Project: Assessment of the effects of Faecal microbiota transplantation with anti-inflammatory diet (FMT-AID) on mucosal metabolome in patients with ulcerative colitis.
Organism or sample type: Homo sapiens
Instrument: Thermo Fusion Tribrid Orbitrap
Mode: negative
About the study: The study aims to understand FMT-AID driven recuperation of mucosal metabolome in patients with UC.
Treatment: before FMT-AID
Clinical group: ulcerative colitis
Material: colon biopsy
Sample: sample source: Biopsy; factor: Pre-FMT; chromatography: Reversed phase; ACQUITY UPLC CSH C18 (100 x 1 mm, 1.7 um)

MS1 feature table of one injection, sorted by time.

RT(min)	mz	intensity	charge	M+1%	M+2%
10.02	115.934	9.8e3	-	-	-
10.02	138.056	9.6e3	-	-	-
10.02	422.230	9.6e3	-	-	-
10.02	450.271	8.2e3	-	-	-
10.05	435.275	7.6e4	1	23	-
10.05	277.181	7.2e4	-	-	-
10.05	380.281	3.4e4	-	-	-
10.05	383.176	3.1e4	-	-	-
10.05	349.215	1.6e4	-	-	-
10.05	102.938	1.2e4	-	-	-
10.08	275.165	9.3e4	-	-	-
10.08	264.088	5.3e4	-	-	-
10.08	241.181	5.2e4	-	-	-
10.08	361.242	4.6e4	-	-	-
10.08	239.165	2.8e4	-	-	-
10.08	187.134	1.8e4	-	-	-
10.08	385.174	1.7e4	-	-	-
10.08	495.333	1.6e4	-	-	-
10.08	265.157	1.5e4	-	-	-
10.08	100.926	1.2e4	-	-	-
10.08	130.947	1.1e4	-	-	-
10.08	175.078	9.4e3	-	-	-
10.11	271.192	7.8e4	-	-	-
10.11	365.270	6.8e4	-	-	-
10.11	491.276	6.5e4	-	-	-
10.11	393.265	5.9e4	-	-	-
10.11	367.192	4.9e4	-	-	-
10.11	347.184	2.9e4	-	-	-
10.11	341.233	2.4e4	-	-	-
10.11	283.192	2.2e4	-	-	-
10.11	452.315	2.0e4	-	-	-
10.11	325.238	2.0e4	-	-	-
10.11	255.197	1.9e4	-	-	-
10.11	642.396	1.6e4	-	-	-
10.11	339.254	1.5e4	-	-	-
10.11	457.280	1.4e4	-	-	-
10.11	215.129	1.2e4	-	-	-
10.11	310.178	1.2e4	-	-	-
10.11	359.224	1.1e4	-	-	-
10.11	115.923	1.1e4	-	-	-
10.11	115.923	9.7e3	-	-	-
10.11	353.180	8.9e3	-	-	-
10.14	247.170	5.2e4	-	-	-
10.14	239.068	2.7e4	-	-	-
10.14	347.200	2.1e4	-	-	-
10.14	424.156	1.9e4	-	-	-
10.14	570.466	1.6e4	-	-	-
10.14	325.195	1.6e4	-	-	-
10.14	100.935	1.2e4	-	-	-
10.14	409.191	1.2e4	-	-	-
10.14	115.907	9.2e3	-	-	-
10.14	126.031	8.6e3	-	-	-
10.17	443.257	6.3e4	-	-	-
10.17	645.340	6.2e4	-	-	-
10.17	448.307	4.4e4	1	30	-
10.17	483.333	4.4e4	1	30	-
10.17	257.212	4.3e4	-	-	-
10.17	90.994	3.1e4	-	-	-
10.17	169.087	1.1e4	-	-	-
10.17	597.485	9.4e3	-	-	-
10.20	221.155	9.7e4	-	-	-
10.20	402.359	7.2e4	-	-	-
10.20	389.237	6.3e4	-	-	-
10.20	441.249	4.7e4	-	-	-
10.20	466.167	3.9e4	-	-	-
10.20	377.210	2.6e4	-	-	-
10.20	574.498	2.3e4	-	-	-
10.20	325.173	1.9e4	-	-	-
10.20	751.533	1.7e4	-	-	-
10.20	414.323	1.3e4	-	-	-
10.20	533.288	1.1e4	-	-	-
10.20	178.977	1.0e4	-	-	-
10.20	606.275	1.0e4	-	-	-
10.23	315.197	8.0e4	-	-	-
10.23	427.164	3.9e4	-	-	-
10.23	408.161	2.2e4	-	-	-
10.23	427.216	2.2e4	-	-	-
10.23	337.206	2.0e4	-	-	-
10.23	662.365	1.7e4	-	-	-
10.23	325.121	1.6e4	-	-	-
10.23	242.176	1.2e4	-	-	-
10.23	289.148	1.1e4	-	-	-
10.26	467.349	7.3e4	-	-	-
10.26	476.315	3.0e4	1	33	-
10.26	303.200	2.1e4	-	-	-
10.26	207.103	1.1e4	-	-	-
10.26	541.321	1.1e4	-	-	-
10.29	477.250	4.6e4	-	-	-
10.29	229.181	3.3e4	-	-	-
10.29	407.188	3.0e4	-	-	-
10.29	309.153	2.4e4	-	-	-
10.29	325.196	2.3e4	-	-	-
10.29	497.295	2.1e4	-	-	-
10.29	311.179	2.1e4	-	-	-
10.29	365.140	2.1e4	-	-	-
10.29	644.394	1.6e4	-	-	-
10.29	130.929	1.5e4	-	-	-
10.29	226.966	1.4e4	-	-	-
10.29	354.219	1.3e4	-	-	-
10.29	666.441	1.2e4	-	-	-
10.29	559.305	1.2e4	-	-	-
10.29	297.208	1.1e4	-	-	-
10.29	790.562	1.1e4	-	-	-
10.29	572.291	8.9e3	-	-	-
10.32	293.179	9.8e4	-	-	-
10.32	509.288	8.8e4	1	27	-
10.32	383.223	7.0e4	-	-	-
10.32	580.495	6.5e4	1	40	-
10.32	852.577	5.9e4	1	53	-
10.32	556.331	5.0e4	1	33	-
10.32	497.349	3.8e4	-	-	-
10.32	595.289	3.3e4	-	-	-
10.32	157.012	3.2e4	-	-	-
10.32	574.313	2.8e4	-	-	-
10.32	129.936	2.5e4	-	-	-
10.32	515.305	2.2e4	-	-	-
10.32	531.273	2.2e4	-	-	-
10.32	568.495	2.2e4	-	-	-
10.32	328.664	2.0e4	-	-	-
10.32	369.228	1.9e4	-	-	-
10.32	544.377	1.7e4	-	-	-
10.32	536.372	1.5e4	-	-	-
10.32	692.620	1.5e4	-	-	-
10.32	304.914	1.4e4	-	-	-
10.32	311.229	1.3e4	-	-	-
10.32	894.549	1.3e4	-	-	-
10.32	283.138	1.2e4	-	-	-
10.32	339.188	1.2e4	-	-	-
10.32	499.310	1.1e4	-	-	-
10.32	487.237	1.1e4	-	-	-
10.32	184.916	1.1e4	-	-	-
10.32	503.298	1.1e4	-	-	-
10.32	164.927	9.3e3	-	-	-
10.35	285.207	6.3e4	-	-	-
10.35	393.172	5.7e4	1	22	-
10.35	377.273	5.0e4	1	20	-
10.35	313.176	4.7e4	-	-	-
10.35	194.924	3.5e4	-	-	-
10.35	325.175	3.3e4	-	-	-
10.35	165.041	2.5e4	-	-	-
10.35	325.173	2.2e4	-	-	-
10.35	670.473	2.2e4	-	-	-
10.35	557.289	1.5e4	-	-	-
10.35	356.979	1.5e4	-	-	-
10.35	596.526	1.4e4	-	-	-
10.35	776.545	1.4e4	-	-	-
10.35	433.236	1.4e4	-	-	-
10.35	555.273	1.3e4	-	-	-
10.35	367.159	1.2e4	-	-	-
10.35	447.252	1.1e4	-	-	-
10.38	192.929	9.0e4	-	-	-
10.38	173.926	3.2e4	-	-	-
10.38	148.919	2.2e4	-	-	-
10.38	601.516	1.3e4	-	-	-
10.38	112.988	9.2e3	-	-	-
10.41	291.160	6.5e4	1	18	-
10.41	328.162	5.0e4	-	-	-
10.41	589.350	3.2e4	-	-	-
10.41	511.375	2.8e4	-	-	-
10.41	339.215	2.6e4	-	-	-
10.41	305.189	1.6e4	-	-	-
10.41	232.932	1.3e4	-	-	-
10.41	148.939	1.1e4	-	-	-
10.41	114.990	9.3e3	-	-	-
10.44	376.156	7.3e4	-	-	-
10.44	536.300	2.6e4	-	-	-
10.44	355.167	1.2e4	-	-	-
10.44	249.113	9.1e3	-	-	-
10.47	307.228	5.7e4	-	-	-
10.47	267.197	3.1e4	-	-	-
10.47	294.183	1.6e4	-	-	-
10.47	479.338	1.4e4	-	-	-
10.47	325.148	1.2e4	-	-	-
10.47	341.270	1.1e4	-	-	-
10.47	854.583	1.0e4	-	-	-
10.47	569.270	9.6e3	-	-	-
10.47	101.941	9.1e3	-	-	-
10.47	438.271	8.1e3	-	-	-
10.50	429.174	4.1e4	1	26	-
10.50	378.242	3.1e4	-	-	-
10.50	301.217	3.0e4	-	-	-
10.50	477.179	2.7e4	-	-	-
10.50	355.205	2.4e4	-	-	-
10.50	375.239	2.2e4	-	-	-
10.50	249.153	2.1e4	-	-	-
10.50	516.182	2.0e4	-	-	-
10.50	368.317	1.6e4	-	-	-
10.50	459.207	1.5e4	-	-	-
10.50	178.949	1.3e4	-	-	-
10.50	242.176	8.3e3	-	-	-
10.53	657.366	1.5e4	-	-	-
10.53	299.160	1.5e4	-	-	-
10.53	870.549	1.4e4	-	-	-
10.53	319.217	1.4e4	-	-	-
10.53	458.177	1.2e4	-	-	-
10.53	319.239	1.0e4	-	-	-
10.55	417.241	9.9e4	1	24	-
10.55	355.322	7.4e4	1	21	-
10.55	243.197	7.2e4	-	-	-
10.55	743.413	6.9e4	1	43	-
